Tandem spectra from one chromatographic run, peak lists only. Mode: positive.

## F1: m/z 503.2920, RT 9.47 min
m=503.286;h=100
m=501.346;h=18
m=501.512;h=17
m=457.281;h=15
m=88.046;h=14
m=291.280;h=10
m=240.268;h=9
m=455.336;h=8
m=151.069;h=8
m=282.281;h=7
m=488.532;h=7
m=501.429;h=7
m=482.457;h=7
m=89.059;h=7

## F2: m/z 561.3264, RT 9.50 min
m=561.327;h=100
m=559.389;h=83
m=124.088;h=38
m=282.279;h=33
m=310.308;h=24
m=515.314;h=21
m=559.516;h=21
m=279.231;h=20
m=179.144;h=17
m=309.326;h=17
m=558.459;h=17
m=183.138;h=15
m=558.412;h=15
m=279.187;h=12

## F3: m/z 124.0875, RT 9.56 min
m=124.086;h=100
m=84.080;h=2

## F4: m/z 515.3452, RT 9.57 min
m=513.495;h=100
m=84.044;h=85
m=283.263;h=68
m=282.278;h=58
m=98.984;h=51
m=512.478;h=51
m=241.808;h=47
m=233.140;h=42
m=229.165;h=39
m=267.175;h=39
m=393.187;h=38
m=512.221;h=38
m=427.269;h=36
m=512.411;h=36

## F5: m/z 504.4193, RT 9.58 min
m=504.417;h=100
m=457.252;h=26
m=119.073;h=22
m=157.062;h=17
m=256.278;h=17
m=501.389;h=15
m=105.032;h=15
m=399.255;h=15
m=435.522;h=15
m=502.449;h=14
m=85.101;h=12
m=325.236;h=12
m=487.389;h=12
m=501.512;h=12

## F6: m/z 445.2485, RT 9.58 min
m=443.336;h=100
m=443.296;h=27
m=428.363;h=17
m=385.265;h=15
m=427.351;h=15
m=399.241;h=14
m=187.030;h=14
m=343.001;h=13
m=442.439;h=12
m=139.073;h=11
m=217.167;h=11
m=360.328;h=11
m=443.442;h=10
m=167.057;h=10

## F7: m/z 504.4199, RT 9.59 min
m=504.421;h=100
m=502.532;h=22
m=501.356;h=20
m=501.516;h=20
m=399.237;h=10
m=109.103;h=10
m=501.298;h=10
m=350.278;h=9
m=487.419;h=9
m=463.863;h=8
m=374.409;h=8
m=486.412;h=8
m=119.066;h=7
m=166.121;h=7

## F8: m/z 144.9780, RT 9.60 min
m=121.965;h=100
m=144.982;h=56
m=131.959;h=19
m=123.962;h=9
m=132.964;h=7
m=122.968;h=5

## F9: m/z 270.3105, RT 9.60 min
m=85.100;h=100

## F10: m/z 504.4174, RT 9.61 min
m=504.421;h=100
m=502.498;h=11
m=457.281;h=10
m=501.503;h=8
m=487.503;h=8
m=133.084;h=6
m=255.181;h=6
m=226.154;h=6
m=137.128;h=5
m=207.113;h=5
m=253.287;h=5
m=501.415;h=5
m=247.145;h=5
m=501.284;h=5

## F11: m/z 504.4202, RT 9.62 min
m=504.418;h=100
m=501.338;h=12
m=501.379;h=9
m=270.002;h=8
m=502.514;h=7
m=305.198;h=7
m=501.513;h=7
m=264.268;h=6
m=457.280;h=6
m=121.065;h=6
m=502.486;h=6
m=166.077;h=6
m=87.046;h=5
m=158.150;h=5

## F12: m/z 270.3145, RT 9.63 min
m=193.153;h=100
m=85.103;h=86
m=151.138;h=86
m=137.096;h=68
m=170.099;h=57

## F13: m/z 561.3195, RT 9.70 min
m=559.390;h=100
m=310.306;h=41
m=559.581;h=15
m=87.045;h=14
m=117.092;h=14
m=559.495;h=13
m=299.316;h=12
m=559.280;h=12
m=83.088;h=11
m=109.104;h=11
m=514.381;h=11
m=516.012;h=11
m=309.327;h=10
m=238.225;h=10

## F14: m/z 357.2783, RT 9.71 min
m=357.275;h=100
m=195.138;h=13
m=225.166;h=12
m=355.281;h=12
m=109.063;h=11
m=243.215;h=11
m=135.117;h=10
m=149.098;h=9
m=247.172;h=9
m=95.084;h=8
m=161.132;h=8
m=131.086;h=8
m=187.145;h=8
m=355.377;h=8

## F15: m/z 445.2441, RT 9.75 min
m=445.242;h=100
m=443.329;h=30
m=442.444;h=14
m=399.228;h=12
m=242.206;h=8
m=96.057;h=6
m=429.105;h=6
m=167.053;h=6
m=400.993;h=6
m=349.350;h=5
m=177.058;h=5
m=427.104;h=5
m=136.099;h=5
m=417.239;h=5

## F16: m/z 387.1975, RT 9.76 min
m=387.198;h=100
m=341.192;h=48
m=385.251;h=18
m=204.176;h=10
m=368.410;h=7
m=206.111;h=7
m=338.377;h=7
m=384.388;h=6
m=324.949;h=6
m=341.350;h=6
m=169.099;h=6
m=385.192;h=5

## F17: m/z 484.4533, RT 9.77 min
m=484.453;h=100
m=481.435;h=17
m=481.516;h=16
m=283.189;h=12
m=482.468;h=11
m=482.262;h=11
m=98.989;h=8
m=155.015;h=8
m=340.332;h=8
m=96.086;h=6
m=466.449;h=6
m=467.407;h=6
m=430.426;h=5
m=158.100;h=5

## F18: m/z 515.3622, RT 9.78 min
m=277.247;h=100
m=84.047;h=92
m=469.287;h=78
m=98.982;h=76
m=512.394;h=76
m=151.151;h=73
m=116.993;h=68
m=280.149;h=68
m=311.298;h=65
m=318.300;h=59
m=513.201;h=59
m=363.006;h=57
m=467.338;h=54
m=471.332;h=54

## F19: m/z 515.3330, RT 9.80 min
m=421.707;h=100
m=512.445;h=100
m=157.065;h=88
m=99.114;h=86
m=250.100;h=86
m=471.321;h=86
m=178.121;h=76
m=98.982;h=71
m=138.071;h=69
m=513.499;h=69
m=512.407;h=67
m=84.046;h=64
m=213.035;h=60
m=249.232;h=57

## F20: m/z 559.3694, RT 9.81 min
m=515.320;h=100
m=87.044;h=97
m=294.316;h=81
m=556.542;h=55
m=213.163;h=53
m=266.285;h=52
m=316.292;h=50
m=162.136;h=45
m=255.228;h=45
m=557.519;h=45
m=110.058;h=42
m=193.154;h=42
m=557.455;h=42
m=517.352;h=41

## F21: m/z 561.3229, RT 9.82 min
m=561.328;h=100
m=559.381;h=53
m=282.279;h=19
m=457.286;h=13
m=515.323;h=12
m=559.545;h=10
m=559.467;h=10
m=558.547;h=8
m=124.088;h=7
m=99.078;h=6
m=281.289;h=6
m=543.468;h=6
m=559.288;h=6
m=227.082;h=5

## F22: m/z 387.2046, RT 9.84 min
m=387.204;h=100
m=385.252;h=14
m=341.192;h=12
m=239.265;h=8
m=342.192;h=6
m=213.139;h=5
m=97.066;h=4

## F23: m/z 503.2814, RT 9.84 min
m=503.283;h=100
m=500.479;h=13
m=501.503;h=12
m=457.278;h=11
m=150.130;h=10
m=501.322;h=9
m=160.105;h=9
m=200.190;h=9
m=195.006;h=8
m=268.303;h=8
m=117.087;h=8
m=282.274;h=7
m=501.389;h=7
m=161.079;h=7

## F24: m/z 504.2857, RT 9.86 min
m=504.280;h=100
m=501.374;h=70
m=487.498;h=40
m=458.282;h=36
m=501.505;h=31
m=478.229;h=29
m=501.337;h=29
m=399.230;h=27
m=247.122;h=25
m=196.208;h=24
m=311.296;h=23
m=458.253;h=21
m=364.284;h=20
m=485.510;h=18

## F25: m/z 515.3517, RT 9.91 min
m=515.354;h=100
m=512.508;h=17
m=84.045;h=13
m=165.162;h=7
m=234.118;h=7
m=256.260;h=6
m=459.807;h=6
m=469.312;h=4
m=513.365;h=4
m=283.275;h=4
m=468.430;h=4
m=513.499;h=4
m=445.455;h=4
m=507.798;h=4

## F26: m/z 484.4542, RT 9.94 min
m=484.452;h=100
m=482.284;h=13
m=481.521;h=12
m=482.438;h=10
m=338.108;h=7
m=227.176;h=7
m=438.406;h=5
m=467.430;h=5
m=428.415;h=5
m=164.088;h=4
m=165.092;h=4
m=241.194;h=4
m=465.299;h=4
m=261.228;h=4

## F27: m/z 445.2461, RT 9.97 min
m=445.239;h=100
m=443.329;h=30
m=399.239;h=17
m=170.074;h=8
m=149.136;h=7
m=195.099;h=6
m=443.294;h=6
m=187.038;h=5
m=140.046;h=5
m=243.078;h=5
m=327.310;h=4
m=429.419;h=4
m=231.026;h=4
m=249.146;h=4

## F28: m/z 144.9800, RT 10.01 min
m=121.965;h=100
m=131.961;h=19
m=144.980;h=14

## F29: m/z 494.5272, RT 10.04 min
m=157.123;h=100
m=323.239;h=90
m=98.982;h=88
m=492.408;h=85
m=254.283;h=62
m=377.181;h=62
m=491.499;h=53
m=492.466;h=47
m=208.883;h=43
m=309.817;h=43
m=336.800;h=43
m=436.345;h=43

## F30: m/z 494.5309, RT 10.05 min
m=492.552;h=100
m=492.454;h=88
m=98.984;h=59
m=492.389;h=57
m=122.058;h=53
m=466.111;h=53
m=490.958;h=53
m=327.198;h=51
m=116.992;h=49
m=193.083;h=45
m=255.119;h=45
m=480.256;h=45
m=283.167;h=43
m=337.814;h=43

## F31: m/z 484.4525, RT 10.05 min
m=484.451;h=100
m=97.099;h=22
m=482.518;h=14
m=467.416;h=11
m=481.369;h=10
m=481.252;h=9
m=482.308;h=9
m=89.058;h=8
m=178.160;h=8
m=243.242;h=8
m=131.085;h=8
m=222.136;h=8
m=310.303;h=7
m=482.268;h=7

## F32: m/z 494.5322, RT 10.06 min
m=494.531;h=100
m=375.257;h=7
m=489.808;h=7
m=283.266;h=6
m=492.456;h=6
m=268.308;h=6
m=491.451;h=6
m=162.023;h=5
m=476.401;h=5
m=116.992;h=5
m=492.488;h=5
m=139.117;h=5
m=267.295;h=5
m=98.983;h=5

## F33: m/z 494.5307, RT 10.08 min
m=494.531;h=100
m=492.445;h=8
m=412.396;h=6
m=368.121;h=6
m=386.822;h=6
m=175.144;h=6
m=326.651;h=5
m=87.047;h=5
m=182.155;h=5
m=492.537;h=5
m=189.164;h=5
m=232.143;h=5
m=267.171;h=4
m=459.804;h=4

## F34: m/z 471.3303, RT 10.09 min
m=471.330;h=100
m=231.268;h=8
m=311.157;h=8
m=165.097;h=7
m=117.093;h=6
m=456.451;h=6
m=85.101;h=5
m=469.150;h=5
m=469.301;h=4
m=446.439;h=4
m=469.456;h=3
m=469.728;h=3

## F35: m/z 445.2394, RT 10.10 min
m=445.239;h=100
m=443.336;h=36
m=443.300;h=35
m=399.226;h=22
m=429.455;h=10
m=149.024;h=9
m=124.122;h=8
m=341.198;h=6
m=279.123;h=5
m=427.363;h=5
m=442.339;h=5
m=400.234;h=4

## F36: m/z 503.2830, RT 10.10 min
m=503.284;h=100
m=501.510;h=15
m=457.276;h=11
m=501.368;h=10
m=500.498;h=9
m=501.314;h=9
m=412.273;h=7
m=458.274;h=6
m=178.113;h=6
m=483.475;h=5
m=208.074;h=5
m=501.408;h=5
m=345.037;h=4
m=411.268;h=4

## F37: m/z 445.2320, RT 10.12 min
m=443.313;h=100
m=429.408;h=51
m=399.235;h=49
m=240.230;h=41
m=363.874;h=39
m=151.126;h=37
m=443.224;h=33
m=358.187;h=27
m=353.229;h=26
m=442.439;h=24
m=362.990;h=21
m=167.055;h=20
m=191.175;h=19
m=392.391;h=19

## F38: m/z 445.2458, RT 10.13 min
m=443.332;h=100
m=399.233;h=89
m=149.106;h=35
m=341.194;h=33
m=404.984;h=26
m=88.967;h=25
m=257.236;h=25
m=443.206;h=25
m=443.453;h=25
m=175.094;h=24
m=421.973;h=22
m=211.058;h=19
m=387.201;h=19
m=443.178;h=18

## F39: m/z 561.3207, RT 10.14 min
m=559.375;h=100
m=561.324;h=91
m=559.514;h=17
m=515.316;h=9
m=558.513;h=8
m=125.081;h=7
m=282.287;h=5
m=344.335;h=5
m=380.322;h=5
m=473.260;h=5
m=518.475;h=5
m=139.067;h=4
m=299.145;h=4

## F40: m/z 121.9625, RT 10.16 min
m=121.965;h=100
m=122.096;h=18
m=121.076;h=7

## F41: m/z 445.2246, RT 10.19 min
m=443.304;h=100
m=442.438;h=48
m=399.230;h=43
m=443.250;h=38
m=114.063;h=34
m=288.086;h=34
m=256.262;h=30
m=341.191;h=30
m=247.130;h=26
m=312.323;h=26
m=428.387;h=20
m=345.167;h=19
m=442.279;h=19
m=442.316;h=16

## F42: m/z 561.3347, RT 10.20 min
m=559.380;h=100
m=282.277;h=18
m=515.319;h=17
m=310.323;h=15
m=511.406;h=10
m=559.511;h=10
m=559.324;h=8
m=362.091;h=7
m=559.550;h=7
m=202.174;h=7
m=412.392;h=6
m=294.314;h=6
m=415.230;h=6
m=457.265;h=5

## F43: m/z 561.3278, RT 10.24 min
m=559.378;h=100
m=561.326;h=96
m=559.515;h=11
m=515.325;h=9
m=282.278;h=7
m=457.263;h=5
m=469.311;h=5
m=501.714;h=5
m=310.299;h=5
m=558.394;h=5
m=225.111;h=4
m=559.558;h=4
m=98.980;h=4

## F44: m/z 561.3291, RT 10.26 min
m=561.327;h=100
m=559.379;h=62
m=559.514;h=26
m=515.317;h=13
m=327.354;h=7
m=559.467;h=6
m=558.476;h=6
m=358.179;h=6
m=240.232;h=6
m=280.019;h=6
m=341.201;h=5
m=124.089;h=5
m=502.365;h=5
m=552.943;h=5

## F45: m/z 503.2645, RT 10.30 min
m=457.270;h=100
m=501.510;h=71
m=501.386;h=57
m=458.280;h=42
m=501.472;h=42
m=387.374;h=38
m=305.322;h=36
m=140.045;h=28
m=147.077;h=27
m=482.471;h=26
m=500.293;h=23
m=220.108;h=22
m=333.839;h=22
m=387.340;h=22

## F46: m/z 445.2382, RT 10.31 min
m=445.239;h=100
m=443.332;h=35
m=443.297;h=30
m=399.234;h=29
m=442.443;h=10
m=400.234;h=9
m=443.245;h=9
m=442.355;h=9
m=235.220;h=7
m=421.998;h=7
m=248.953;h=5
m=205.110;h=5
m=109.088;h=5
m=127.137;h=5

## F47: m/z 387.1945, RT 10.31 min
m=387.197;h=100
m=385.257;h=32
m=190.842;h=12
m=341.190;h=11
m=366.368;h=8
m=368.337;h=8
m=83.088;h=7
m=343.201;h=7
m=251.201;h=7
m=283.150;h=7
m=132.012;h=6
m=341.161;h=6
m=278.189;h=5

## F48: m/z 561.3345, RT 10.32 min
m=559.378;h=100
m=515.317;h=38
m=559.516;h=35
m=282.278;h=28
m=263.244;h=23
m=513.584;h=9
m=124.086;h=9
m=146.101;h=9
m=87.041;h=7
m=520.885;h=7
m=559.453;h=7
m=544.242;h=7
m=481.126;h=7
m=110.033;h=6

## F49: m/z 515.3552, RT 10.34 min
m=515.353;h=100
m=411.276;h=8
m=327.202;h=7
m=513.522;h=6
m=512.493;h=6
m=87.042;h=5
m=513.456;h=5
m=282.267;h=4
m=392.101;h=3
m=427.243;h=3
m=469.253;h=3
m=137.041;h=3
m=241.075;h=3
m=512.404;h=3

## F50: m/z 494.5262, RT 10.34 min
m=494.526;h=100
m=87.044;h=5
m=145.084;h=4
m=492.465;h=4
m=261.179;h=3
m=488.809;h=3
m=242.244;h=3
m=267.170;h=3
m=289.163;h=3
m=353.304;h=3
m=480.448;h=2
m=453.315;h=2
m=491.530;h=2
m=489.800;h=2

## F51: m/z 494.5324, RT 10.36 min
m=494.531;h=100
m=98.985;h=9
m=270.279;h=8
m=256.258;h=6
m=352.818;h=6
m=242.238;h=5
m=225.834;h=5
m=461.008;h=4
m=168.138;h=4
m=97.104;h=4
m=87.046;h=4
m=268.296;h=3
m=293.746;h=3
m=426.797;h=3

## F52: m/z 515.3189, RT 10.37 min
m=512.506;h=100
m=513.346;h=98
m=513.512;h=85
m=494.367;h=80
m=214.251;h=72
m=469.310;h=70
m=513.482;h=67
m=319.794;h=65
m=473.129;h=60
m=499.356;h=60
m=470.323;h=57
m=283.258;h=55
m=327.198;h=55
m=429.389;h=55

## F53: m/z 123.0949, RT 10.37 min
m=123.091;h=100
m=122.099;h=84
m=121.964;h=33

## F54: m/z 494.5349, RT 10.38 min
m=494.530;h=100
m=87.046;h=11
m=418.108;h=7
m=203.123;h=7
m=200.116;h=6
m=234.230;h=6
m=246.811;h=5
m=462.458;h=5
m=98.982;h=4
m=428.984;h=4
m=478.434;h=4
m=492.563;h=4
m=85.102;h=4
m=275.801;h=4

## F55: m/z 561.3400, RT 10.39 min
m=559.382;h=100
m=559.522;h=29
m=559.464;h=16
m=282.278;h=13
m=558.424;h=13
m=515.303;h=9
m=515.218;h=9
m=516.210;h=9
m=524.589;h=8
m=411.244;h=7
m=554.536;h=7
m=87.043;h=7
m=226.015;h=6
m=516.002;h=5

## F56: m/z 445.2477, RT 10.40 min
m=443.335;h=100
m=443.303;h=78
m=136.960;h=38
m=399.230;h=37
m=303.222;h=29
m=400.255;h=26
m=109.100;h=25
m=179.073;h=25
m=400.235;h=25
m=118.087;h=23
m=133.085;h=22
m=271.149;h=22
m=314.826;h=22
m=203.181;h=21

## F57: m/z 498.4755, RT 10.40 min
m=87.044;h=100
m=496.546;h=100
m=495.583;h=98
m=496.450;h=90
m=496.572;h=88
m=151.123;h=85
m=495.525;h=79
m=496.488;h=76
m=98.984;h=75
m=495.492;h=74
m=495.455;h=60
m=494.581;h=46
m=149.104;h=43
m=496.815;h=43

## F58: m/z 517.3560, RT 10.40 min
m=515.352;h=100
m=515.521;h=11
m=515.272;h=10
m=469.320;h=8
m=479.322;h=7
m=87.057;h=6
m=173.133;h=5
m=240.267;h=5
m=501.507;h=5
m=514.464;h=5
m=414.109;h=5
m=481.305;h=5
m=515.491;h=5
m=343.326;h=4

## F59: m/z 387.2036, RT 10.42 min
m=387.202;h=100
m=368.385;h=19
m=385.250;h=16
m=385.295;h=13
m=341.190;h=11
m=326.305;h=7
m=330.207;h=4
m=340.668;h=4

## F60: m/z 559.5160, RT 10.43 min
m=559.520;h=100
m=557.554;h=11
m=87.044;h=7
m=283.264;h=7
m=557.399;h=5
m=203.128;h=5
m=125.090;h=5
m=536.510;h=4
m=380.272;h=4
m=515.327;h=4
m=557.997;h=4
m=124.089;h=4
m=304.300;h=4
m=474.228;h=4

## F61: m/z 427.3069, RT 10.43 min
m=427.302;h=100
m=280.120;h=10
m=358.027;h=10
m=99.104;h=9
m=342.146;h=7
m=395.800;h=7
m=215.037;h=6
m=205.166;h=6
m=425.366;h=6
m=126.966;h=5
m=204.999;h=5
m=315.300;h=5
m=322.059;h=5
m=389.307;h=5

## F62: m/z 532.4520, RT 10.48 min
m=282.279;h=100
m=299.308;h=9
m=163.111;h=7
m=353.293;h=6
m=381.791;h=6
m=143.083;h=6
m=281.292;h=6
m=87.024;h=5
m=438.256;h=5
m=253.273;h=5
m=415.299;h=4
m=516.546;h=4

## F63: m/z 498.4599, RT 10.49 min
m=495.460;h=100
m=495.566;h=57
m=287.277;h=26
m=112.113;h=24
m=496.474;h=24
m=203.133;h=21
m=279.806;h=21
m=188.148;h=18
m=457.339;h=17
m=495.231;h=16
m=496.438;h=16
m=457.272;h=15
m=496.229;h=15
m=319.324;h=14

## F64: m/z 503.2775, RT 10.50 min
m=503.284;h=100
m=501.342;h=13
m=500.473;h=11
m=457.270;h=7
m=500.357;h=6
m=501.447;h=6
m=426.293;h=5
m=501.391;h=4
m=501.508;h=4
m=125.134;h=3
m=244.169;h=3
m=356.987;h=3
m=484.484;h=3
m=485.472;h=3

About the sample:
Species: Homo sapiens
Acquired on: maXis
Preparation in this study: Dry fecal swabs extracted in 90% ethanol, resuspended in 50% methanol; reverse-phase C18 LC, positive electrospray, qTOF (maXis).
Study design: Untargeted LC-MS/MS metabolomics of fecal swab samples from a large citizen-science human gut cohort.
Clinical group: healthy
Material: feces
Extract: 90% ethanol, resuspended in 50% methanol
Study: AmericanGut3K dataset
Keywords: Fecal
Accession: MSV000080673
